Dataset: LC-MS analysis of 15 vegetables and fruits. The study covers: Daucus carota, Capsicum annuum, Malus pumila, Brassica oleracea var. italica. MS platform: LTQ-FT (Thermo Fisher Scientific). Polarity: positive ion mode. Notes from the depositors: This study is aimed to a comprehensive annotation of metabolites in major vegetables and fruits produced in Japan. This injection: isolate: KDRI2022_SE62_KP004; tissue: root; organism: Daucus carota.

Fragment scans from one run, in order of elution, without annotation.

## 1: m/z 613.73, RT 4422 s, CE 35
HIGH (over 40%): 253.21,557.06,568.41,596.05,597.33. MID (10 to 40%): 307.22,333.21,350.67,362.12,379.25,379.96,465.20,500.48,550.86,552.78,558.72,579.38,581.33.

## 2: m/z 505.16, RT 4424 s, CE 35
HIGH (over 40%): 253.11. MID (10 to 40%): 211.14,310.32,336.37,357.28,401.15,442.46,459.00,460.40,473.49,487.36. LOW (up to 10%): 270.94,321.40,429.45,454.81,477.38,486.23,488.56.

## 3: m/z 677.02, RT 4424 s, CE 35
HIGH (over 40%): 357.26,363.31,391.26,405.28,423.22,425.03,547.18,551.46,575.77,630.15,641.00,658.66. MID (10 to 40%): 336.72,351.51,383.10,441.62,603.32,644.08.

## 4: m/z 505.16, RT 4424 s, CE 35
HIGH (over 40%): 253.17,254.09. MID (10 to 40%): 236.96,400.52,402.13,447.35,472.38,479.06,487.47,488.29. LOW (up to 10%): 271.94,282.78,287.04,298.05,311.00,317.45,376.77,460.18.

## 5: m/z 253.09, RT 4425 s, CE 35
HIGH (over 40%): 151.90,152.98. MID (10 to 40%): 128.94,129.90,151.00,153.96,227.10,236.93,240.14. LOW (up to 10%): 131.03,169.12,179.24,181.02,207.14,209.00,213.08,219.36,239.31.

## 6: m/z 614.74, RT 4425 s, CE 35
HIGH (over 40%): 363.28,400.37,483.38,556.25,568.00,596.35,597.34. MID (10 to 40%): 333.07,362.18,381.11,410.05,418.38,463.36,478.41,485.38,570.49,571.60,598.52.

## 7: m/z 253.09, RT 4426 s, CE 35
HIGH (over 40%): 151.98,152.94. MID (10 to 40%): 129.98,150.91,199.16,227.14,237.15,240.10. LOW (up to 10%): 104.04,128.93,130.90,167.04,169.00,180.94,186.19,207.12,218.90,241.04.

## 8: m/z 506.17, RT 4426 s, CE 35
HIGH (over 40%): 253.12,254.23,446.56,488.20. MID (10 to 40%): 225.08,243.06,263.06,309.51,312.99,328.30,363.38,364.28,455.32,460.47,463.31,475.31,487.40,497.13.

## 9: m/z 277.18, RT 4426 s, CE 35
HIGH (over 40%): 235.10.

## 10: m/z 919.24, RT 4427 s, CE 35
HIGH (over 40%): 287.02.

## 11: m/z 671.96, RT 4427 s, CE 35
HIGH (over 40%): 206.27,353.11,370.38,387.87,395.18,403.09,418.98,423.38,483.52,484.29,531.16,584.42,611.47,627.66,641.50,648.97,653.39,654.14.

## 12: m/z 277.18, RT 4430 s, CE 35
HIGH (over 40%): 235.12.
